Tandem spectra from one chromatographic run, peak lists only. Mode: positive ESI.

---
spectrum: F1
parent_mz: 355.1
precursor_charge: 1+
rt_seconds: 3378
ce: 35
masses: [267.0, 269.1, 284.4, 285.0, 336.4, 337.1, 339.0]
heights: [100, 2, 2, 16, 2, 5, 4]

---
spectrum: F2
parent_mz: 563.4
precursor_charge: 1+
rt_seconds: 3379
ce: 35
masses: [273.3, 325.2, 329.2, 331.2, 341.3, 371.1, 387.5, 389.3, 401.0, 427.3, 429.4, 430.5, 445.3, 447.4, 449.1, 459.2, 466.0, 469.0, 475.1, 487.5, 488.2, 488.9, 503.4, 504.2, 505.5, 506.5, 517.2, 520.0, 521.8, 527.0, 535.5, 543.1, 544.5, 545.2, 546.1, 552.8]
heights: [9, 6, 10, 11, 10, 19, 8, 16, 12, 8, 28, 5, 7, 27, 34, 6, 5, 20, 31, 24, 8, 7, 18, 41, 46, 18, 6, 9, 18, 31, 6, 28, 40, 100, 24, 6]

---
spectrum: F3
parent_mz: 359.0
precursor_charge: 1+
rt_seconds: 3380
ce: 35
masses: [211.1, 245.1, 246.4, 265.0, 267.0, 268.1, 269.1, 270.1, 271.1, 272.0, 273.0, 285.3, 286.3, 287.1, 287.9, 289.1, 291.2, 295.2, 297.4, 298.8, 300.1, 301.2, 302.2, 313.0, 315.1, 317.4, 318.2, 322.9, 327.0, 330.9, 339.1, 340.9, 342.1, 343.2, 344.5, 359.0]
heights: [1, 1, 2, 2, 2, 4, 14, 20, 8, 1, 2, 2, 3, 5, 4, 1, 1, 2, 1, 1, 3, 2, 1, 3, 2, 4, 3, 2, 10, 1, 4, 100, 5, 3, 1, 7]

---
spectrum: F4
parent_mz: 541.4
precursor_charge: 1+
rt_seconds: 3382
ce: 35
masses: [175.1, 233.1, 291.0, 348.9, 367.2, 375.2, 392.3, 405.2, 412.0, 427.0, 427.9, 444.9, 447.0, 448.0, 455.0, 460.9, 480.4, 481.3, 482.0, 483.1, 494.8, 496.3, 497.2, 498.2, 500.0, 504.9, 505.9, 511.6, 513.0, 514.2, 517.2, 521.3, 522.4, 523.1, 524.2, 531.9]
heights: [27, 16, 10, 6, 5, 5, 5, 9, 4, 29, 6, 10, 19, 11, 5, 5, 7, 12, 29, 6, 12, 7, 12, 8, 20, 21, 11, 8, 7, 5, 4, 12, 28, 100, 25, 5]

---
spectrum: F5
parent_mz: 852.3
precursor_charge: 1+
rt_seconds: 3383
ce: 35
masses: [407.3, 498.6, 540.5, 575.9, 666.0, 708.2, 716.2, 719.4, 726.5, 737.4, 738.2, 764.2, 771.7, 777.1, 785.3, 791.0, 792.7, 794.8, 798.6, 799.5, 800.3, 806.1, 816.0, 817.0, 820.3, 822.3, 823.1, 824.9, 827.8, 830.1, 831.3, 832.4, 833.4, 834.2, 835.5, 839.2]
heights: [13, 13, 13, 11, 13, 15, 17, 19, 15, 25, 44, 12, 26, 18, 14, 21, 87, 22, 12, 15, 14, 17, 29, 16, 22, 47, 50, 86, 96, 45, 11, 78, 62, 100, 28, 26]

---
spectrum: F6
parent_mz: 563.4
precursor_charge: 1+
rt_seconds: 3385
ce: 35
masses: [273.1, 313.3, 331.4, 341.1, 371.4, 387.4, 389.3, 401.0, 418.9, 427.1, 429.5, 445.4, 447.5, 449.0, 466.9, 469.1, 469.8, 475.1, 487.4, 488.4, 499.0, 503.9, 505.4, 506.6, 516.9, 517.9, 519.0, 521.1, 522.1, 525.3, 527.1, 543.0, 544.3, 545.2, 546.2, 553.7]
heights: [10, 11, 29, 11, 21, 14, 26, 10, 6, 7, 31, 11, 12, 18, 5, 19, 6, 28, 45, 10, 5, 32, 50, 11, 8, 7, 5, 8, 11, 5, 13, 18, 15, 100, 12, 10]

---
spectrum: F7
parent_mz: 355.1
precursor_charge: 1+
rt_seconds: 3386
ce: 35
masses: [267.1, 269.0, 285.0, 336.4, 337.0, 339.1]
heights: [100, 3, 17, 2, 4, 4]

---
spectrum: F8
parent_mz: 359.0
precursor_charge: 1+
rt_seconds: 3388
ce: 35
masses: [222.9, 265.1, 268.0, 269.0, 270.2, 271.1, 278.5, 285.1, 286.0, 286.9, 287.7, 288.3, 289.1, 297.2, 299.2, 302.1, 313.1, 314.1, 315.0, 315.8, 317.0, 318.1, 323.1, 324.2, 327.2, 329.3, 330.2, 331.1, 335.3, 339.2, 340.5, 341.1, 342.0, 343.2, 344.5, 359.2]
heights: [1, 5, 4, 16, 21, 7, 2, 2, 1, 2, 3, 2, 2, 1, 2, 1, 1, 3, 3, 2, 2, 6, 3, 1, 8, 1, 3, 2, 1, 6, 19, 100, 6, 4, 1, 5]

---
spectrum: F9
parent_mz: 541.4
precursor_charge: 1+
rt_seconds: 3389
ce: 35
masses: [174.6, 175.2, 232.3, 233.1, 271.2, 291.1, 325.4, 349.0, 356.0, 406.4, 407.3, 412.5, 427.0, 443.2, 445.2, 447.0, 447.9, 464.8, 466.1, 477.8, 481.1, 482.2, 483.3, 495.2, 496.1, 497.2, 498.0, 499.6, 500.3, 503.2, 504.2, 505.1, 520.3, 521.3, 523.0, 524.0]
heights: [13, 19, 4, 34, 5, 19, 3, 8, 7, 4, 4, 5, 14, 4, 3, 16, 5, 8, 4, 3, 6, 38, 6, 9, 5, 8, 4, 16, 4, 3, 5, 12, 4, 17, 100, 29]

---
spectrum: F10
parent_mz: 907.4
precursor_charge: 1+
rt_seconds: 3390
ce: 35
masses: [676.1, 698.9, 736.1, 740.7, 755.0, 785.1, 793.1, 798.7, 813.0, 825.0, 837.9, 847.4, 848.2, 848.9, 850.8, 852.9, 853.8, 857.0, 858.8, 860.2, 861.5, 865.1, 865.9, 868.7, 870.3, 873.2, 875.7, 881.8, 884.4, 885.9, 888.6, 889.7, 891.2, 894.3, 895.2, 896.2]
heights: [16, 13, 14, 13, 14, 14, 22, 14, 19, 47, 27, 35, 13, 16, 32, 13, 15, 19, 19, 11, 100, 44, 25, 14, 22, 37, 15, 11, 30, 15, 22, 26, 11, 93, 47, 40]

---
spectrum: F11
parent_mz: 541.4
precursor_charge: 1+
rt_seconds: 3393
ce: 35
masses: [175.0, 233.0, 290.7, 291.3, 305.0, 348.6, 349.2, 356.1, 367.2, 406.4, 427.0, 441.9, 444.8, 446.6, 447.2, 448.0, 452.9, 464.4, 481.2, 482.1, 483.2, 485.2, 493.2, 495.0, 496.3, 497.1, 498.1, 499.4, 501.8, 505.1, 513.7, 518.1, 521.2, 522.7, 523.4, 524.3]
heights: [29, 57, 30, 12, 10, 12, 6, 8, 10, 8, 23, 8, 9, 7, 17, 6, 7, 6, 17, 37, 11, 12, 6, 17, 9, 12, 10, 6, 6, 31, 7, 7, 19, 42, 100, 11]

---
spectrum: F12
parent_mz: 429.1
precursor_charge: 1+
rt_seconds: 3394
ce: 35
masses: [209.0, 319.0, 335.1, 341.1, 357.9, 358.7, 369.3, 370.0, 388.0, 392.8, 410.3, 411.1, 412.2]
heights: [2, 5, 2, 100, 3, 9, 1, 2, 1, 2, 4, 6, 1]

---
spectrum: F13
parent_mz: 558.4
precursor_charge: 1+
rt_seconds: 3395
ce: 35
masses: [175.1, 232.5, 233.2, 291.0, 348.6, 349.3, 406.6, 422.2, 423.0, 443.9, 460.2, 463.7, 464.9, 473.2, 474.2, 478.1, 483.9, 493.1, 498.8, 500.1, 511.4, 512.2, 513.9, 515.8, 516.8, 518.7, 521.5, 522.3, 523.2, 528.7, 530.0, 538.0, 540.0, 540.7, 541.3, 549.0]
heights: [4, 2, 4, 7, 4, 4, 2, 2, 2, 12, 2, 4, 7, 2, 2, 2, 2, 2, 18, 3, 2, 2, 3, 3, 7, 2, 3, 4, 2, 2, 1, 4, 31, 6, 100, 3]

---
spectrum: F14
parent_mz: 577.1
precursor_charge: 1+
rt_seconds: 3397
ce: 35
masses: [221.1, 267.0, 273.0, 281.3, 287.2, 331.1, 345.4, 355.2, 365.3, 371.2, 384.3, 401.2, 403.5, 415.2, 429.5, 435.4, 462.4, 463.1, 481.0, 483.1, 489.0, 492.4, 517.2, 518.0, 519.1, 531.2, 533.2, 534.7, 536.1, 539.3, 540.9, 548.5, 556.7, 558.2, 559.0, 560.0]
heights: [32, 17, 13, 40, 13, 16, 15, 46, 8, 25, 8, 16, 8, 17, 11, 8, 14, 47, 8, 22, 22, 8, 20, 33, 8, 15, 24, 12, 23, 8, 22, 8, 15, 69, 100, 16]

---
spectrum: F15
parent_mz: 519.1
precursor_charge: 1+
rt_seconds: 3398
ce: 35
masses: [245.5, 281.2, 331.2, 337.0, 383.2, 404.1, 405.1, 415.0, 424.4, 425.4, 433.2, 434.1, 435.3, 454.9, 457.4, 459.1, 460.0, 466.9, 471.8, 472.8, 474.7, 475.8, 477.3, 478.1, 481.1, 482.0, 483.0, 484.3, 495.7, 498.9, 500.5, 501.3, 502.0, 503.1, 510.9, 519.2]
heights: [3, 44, 5, 4, 11, 9, 18, 6, 11, 23, 5, 6, 4, 5, 7, 15, 22, 4, 6, 15, 12, 4, 21, 42, 6, 4, 11, 4, 6, 15, 100, 72, 8, 17, 11, 8]

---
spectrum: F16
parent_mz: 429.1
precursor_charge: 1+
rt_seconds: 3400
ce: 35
masses: [208.9, 314.7, 319.0, 335.2, 341.1, 358.0, 358.8, 369.1, 370.2, 386.8, 387.8, 392.7, 410.2, 411.1]
heights: [2, 1, 6, 2, 100, 4, 9, 1, 2, 1, 2, 1, 2, 7]

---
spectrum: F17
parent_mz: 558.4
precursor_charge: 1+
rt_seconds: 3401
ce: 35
masses: [175.1, 231.7, 233.0, 290.1, 291.0, 346.7, 348.8, 406.8, 422.2, 423.2, 443.8, 444.8, 456.4, 463.2, 464.3, 465.2, 472.9, 483.3, 498.8, 501.3, 507.3, 512.5, 513.1, 514.2, 515.3, 516.5, 520.3, 521.9, 524.5, 537.7, 538.4, 539.9, 541.2, 549.1]
heights: [3, 1, 8, 2, 4, 1, 3, 3, 1, 1, 5, 2, 2, 2, 4, 1, 1, 1, 16, 1, 1, 1, 2, 2, 1, 3, 1, 4, 1, 2, 3, 22, 100, 2]

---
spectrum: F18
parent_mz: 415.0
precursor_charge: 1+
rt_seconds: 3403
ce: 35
masses: [301.1, 321.0, 327.0, 344.2, 344.9, 355.1, 356.1, 374.0, 395.2, 396.4, 397.1, 398.4, 399.1]
heights: [2, 2, 100, 2, 12, 1, 1, 2, 1, 8, 11, 1, 2]

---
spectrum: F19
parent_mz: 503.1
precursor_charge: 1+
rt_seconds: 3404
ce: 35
masses: [221.0, 265.0, 281.0, 297.3, 298.6, 327.0, 341.1, 367.1, 373.2, 387.3, 388.8, 405.1, 407.2, 409.1, 412.3, 415.1, 416.3, 424.2, 429.1, 439.1, 441.0, 443.3, 444.2, 457.1, 459.1, 461.6, 462.2, 465.2, 467.1, 474.6, 482.2, 483.2, 484.3, 485.2, 486.3, 503.0]
heights: [6, 3, 100, 2, 6, 1, 13, 2, 1, 2, 7, 1, 1, 4, 1, 26, 1, 1, 2, 2, 2, 5, 3, 2, 3, 2, 3, 1, 4, 2, 1, 3, 11, 20, 3, 2]

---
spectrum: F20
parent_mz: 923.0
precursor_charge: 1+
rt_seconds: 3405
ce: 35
masses: [411.9, 523.6, 531.9, 579.5, 626.3, 668.9, 676.8, 686.4, 701.2, 723.9, 733.1, 767.1, 799.8, 808.7, 818.6, 826.0, 842.4, 843.3, 862.9, 865.9, 867.8, 871.8, 874.6, 876.7, 877.5, 884.5, 886.2, 887.4, 893.8, 894.9, 897.9, 899.0, 904.5, 905.5, 907.8, 908.6]
heights: [14, 9, 15, 9, 9, 9, 15, 10, 14, 11, 11, 13, 12, 38, 20, 11, 12, 31, 41, 26, 11, 25, 17, 11, 15, 11, 16, 14, 11, 21, 100, 47, 98, 59, 22, 76]

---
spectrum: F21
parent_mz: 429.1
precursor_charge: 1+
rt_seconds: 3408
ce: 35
masses: [208.9, 318.9, 334.2, 335.1, 341.0, 357.6, 358.7, 369.5, 387.3, 410.4, 411.1]
heights: [1, 5, 1, 2, 100, 3, 11, 2, 1, 3, 8]

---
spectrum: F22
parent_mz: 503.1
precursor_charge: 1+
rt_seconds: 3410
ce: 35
masses: [221.1, 264.2, 265.2, 281.1, 298.6, 299.3, 325.0, 327.5, 328.4, 341.2, 358.4, 366.9, 388.5, 389.1, 408.0, 409.1, 415.2, 439.4, 442.5, 443.3, 444.2, 445.0, 456.4, 457.2, 459.1, 462.0, 465.0, 466.2, 467.1, 480.1, 482.2, 483.1, 484.5, 485.3, 486.3, 502.9]
heights: [9, 2, 3, 100, 11, 1, 2, 1, 2, 9, 2, 3, 2, 5, 1, 4, 31, 1, 2, 2, 6, 1, 1, 2, 3, 3, 1, 2, 3, 1, 3, 3, 14, 32, 2, 2]

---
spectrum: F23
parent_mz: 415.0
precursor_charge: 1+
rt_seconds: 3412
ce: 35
masses: [301.2, 321.0, 327.0, 344.7, 355.0, 355.9, 359.2, 370.9, 374.0, 395.3, 396.2, 397.1, 399.1, 415.2]
heights: [4, 1, 100, 11, 2, 2, 1, 1, 2, 1, 6, 12, 5, 1]

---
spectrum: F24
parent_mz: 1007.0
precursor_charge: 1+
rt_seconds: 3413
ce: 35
masses: [297.2, 303.1, 580.8, 597.9, 674.8, 695.5, 725.3, 770.2, 826.3, 856.1, 860.8, 871.6, 892.1, 893.0, 894.7, 896.3, 913.6, 922.1, 938.1, 942.5, 947.0, 963.2, 968.0, 969.7, 971.0, 972.3, 974.0, 979.2, 980.7, 985.1, 987.7, 988.8, 989.8, 991.3, 994.5, 996.6]
heights: [9, 5, 6, 5, 4, 6, 14, 6, 6, 10, 6, 5, 9, 20, 5, 5, 13, 12, 5, 4, 9, 21, 8, 39, 9, 14, 5, 87, 100, 6, 34, 29, 96, 13, 8, 5]

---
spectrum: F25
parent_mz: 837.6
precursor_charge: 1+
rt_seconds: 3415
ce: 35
masses: [723.0, 724.1, 726.5, 733.6, 739.3, 740.6, 751.8, 771.8, 777.0, 778.1, 783.1, 783.7, 788.2, 790.3, 791.3, 792.1, 793.3, 794.0, 796.9, 798.0, 799.0, 801.7, 803.5, 804.3, 806.0, 807.4, 810.8, 813.9, 815.6, 817.8, 818.8, 819.5, 820.7, 821.7, 823.4, 824.7]
heights: [78, 17, 22, 24, 16, 19, 29, 25, 54, 52, 100, 79, 22, 20, 28, 26, 24, 34, 18, 40, 19, 40, 37, 66, 26, 16, 17, 18, 41, 26, 42, 47, 25, 22, 58, 69]

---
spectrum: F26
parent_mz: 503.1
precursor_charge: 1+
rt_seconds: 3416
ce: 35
masses: [221.1, 265.2, 281.2, 298.0, 298.8, 327.1, 341.0, 358.4, 366.7, 383.3, 388.7, 389.4, 407.2, 408.2, 409.2, 415.1, 428.2, 443.2, 444.0, 446.1, 458.6, 459.4, 460.3, 461.2, 462.0, 466.2, 467.0, 475.3, 482.3, 483.2, 484.5, 485.3, 486.3, 503.0]
heights: [7, 3, 100, 2, 8, 1, 8, 1, 1, 1, 2, 2, 2, 2, 5, 25, 1, 2, 6, 1, 1, 2, 1, 1, 4, 1, 5, 1, 2, 3, 12, 29, 1, 1]

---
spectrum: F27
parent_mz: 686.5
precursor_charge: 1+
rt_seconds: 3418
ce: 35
masses: [300.4, 414.0, 429.1, 430.5, 503.3, 509.8, 511.3, 536.2, 544.3, 549.1, 550.4, 551.2, 552.3, 572.1, 573.1, 588.5, 590.0, 592.4, 593.1, 610.9, 612.3, 626.0, 627.0, 633.4, 639.7, 642.2, 643.2, 644.9, 650.1, 651.2, 652.4, 656.2, 666.3, 667.1, 667.9, 668.7]
heights: [2, 2, 5, 3, 3, 2, 7, 2, 2, 2, 2, 2, 2, 14, 3, 2, 4, 2, 3, 3, 3, 5, 24, 2, 7, 4, 2, 3, 13, 4, 3, 3, 3, 8, 22, 100]

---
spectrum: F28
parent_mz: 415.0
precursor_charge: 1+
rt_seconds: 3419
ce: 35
masses: [300.9, 321.0, 327.1, 344.2, 344.9, 355.0, 368.9, 374.0, 395.6, 396.3, 397.1, 399.1, 414.9]
heights: [3, 4, 100, 4, 9, 1, 1, 2, 2, 7, 11, 4, 1]

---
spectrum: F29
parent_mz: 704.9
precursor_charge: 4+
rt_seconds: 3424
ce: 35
masses: [500.0, 526.3, 535.4, 568.3, 569.2, 576.3, 590.2, 591.3, 592.1, 610.3, 611.2, 641.7, 645.0, 646.0, 660.0, 660.8, 662.4, 668.0, 669.0, 677.4, 682.7, 683.7, 685.0, 686.1, 687.1, 732.7, 768.1, 770.7, 779.3, 824.5, 825.2, 857.7, 874.3, 890.8, 897.5, 960.2]
heights: [16, 14, 68, 36, 15, 38, 45, 20, 15, 14, 20, 61, 83, 35, 21, 16, 20, 23, 26, 42, 16, 18, 18, 88, 100, 41, 79, 13, 15, 53, 36, 27, 82, 64, 20, 21]

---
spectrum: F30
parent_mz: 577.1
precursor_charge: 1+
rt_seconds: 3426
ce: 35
masses: [221.2, 273.3, 281.1, 287.2, 295.2, 313.3, 331.5, 345.3, 355.1, 371.3, 401.3, 415.3, 428.9, 429.6, 440.9, 463.0, 480.7, 482.9, 487.4, 489.0, 517.0, 517.8, 531.1, 532.4, 533.4, 535.3, 536.2, 539.0, 540.3, 541.1, 553.3, 557.4, 558.4, 559.1, 559.7, 576.8]
heights: [26, 8, 37, 15, 7, 8, 11, 10, 38, 19, 7, 22, 13, 8, 21, 35, 11, 24, 25, 13, 8, 29, 10, 7, 7, 17, 7, 16, 14, 18, 7, 9, 17, 100, 12, 7]

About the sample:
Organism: Homo sapiens
Instrument: Thermo LTQ XL
Preparation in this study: Sweat pooled, frozen, lyophilized; SDS-PAGE in 2 gels (175 ug peptides or 2 ug protein), slices excised, in-gel digested, reversed-phase nanoLC-MS/MS (Easy-Spray PepMap) on LTQ XL.
This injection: method: gel loaded with 2ug_Protein; fraction: gel slice L; material: sweat; treatment: exercise on treadmill
Study: The in-gel proteomic characterization of exercise-induced sweat - (part III)
